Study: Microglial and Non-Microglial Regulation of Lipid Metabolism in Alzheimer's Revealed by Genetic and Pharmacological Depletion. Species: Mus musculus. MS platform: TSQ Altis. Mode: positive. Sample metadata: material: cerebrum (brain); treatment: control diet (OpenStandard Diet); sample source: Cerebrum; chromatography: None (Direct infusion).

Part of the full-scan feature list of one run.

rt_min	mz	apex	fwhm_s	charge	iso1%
0.08	896.0	1.5e5	8	-	-
0.10	931.1	1.1e5	5	-	-
0.12	977.7	1.9e5	32	-	-
0.12	944.1	9.6e4	8	-	-
0.13	908.2	1.6e5	12	-	-
0.15	928.6	1.8e5	7	-	-
0.17	907.5	1.8e5	42	-	-
0.17	727.0	1.6e5	4	-	-
0.18	879.2	2.0e5	19	-	-
0.18	906.0	1.2e5	6	-	-
0.20	918.0	1.6e5	13	-	-
0.22	866.0	1.9e5	7	-	-
0.23	664.1	1.8e5	7	-	-
0.25	930.5	2.0e5	21	-	-
0.25	904.3	1.6e5	11	-	-
0.25	926.1	1.5e5	14	-	-
0.27	988.0	1.9e5	5	-	-
0.27	905.1	1.7e5	10	-	-
0.27	910.1	1.7e5	19	-	-
0.28	910.9	1.6e5	9	-	-
0.30	966.4	1.9e5	4	-	-
0.32	974.7	2.0e5	29	-	-
0.33	989.2	1.9e5	27	-	-
0.33	887.1	1.9e5	14	-	-
0.33	946.0	1.7e5	7	-	-
0.33	845.1	1.6e5	8	-	-
0.35	968.3	1.6e5	28	-	-
0.37	996.1	1.9e5	25	-	-
0.38	827.0	1.8e5	9	-	-
0.38	625.9	1.7e5	6	-	-
0.40	977.0	2.0e5	17	-	-
0.40	908.2	1.7e5	5	-	-
0.40	993.3	1.6e5	22	-	-
0.42	608.2	2.0e5	15	-	-
0.42	628.8	1.9e5	8	-	-
0.42	989.0	1.9e5	35	-	-
0.45	932.8	2.0e5	9	-	-
0.45	981.0	1.6e5	9	-	-
0.48	990.2	1.8e5	16	1	88
0.48	924.1	1.6e5	9	-	-
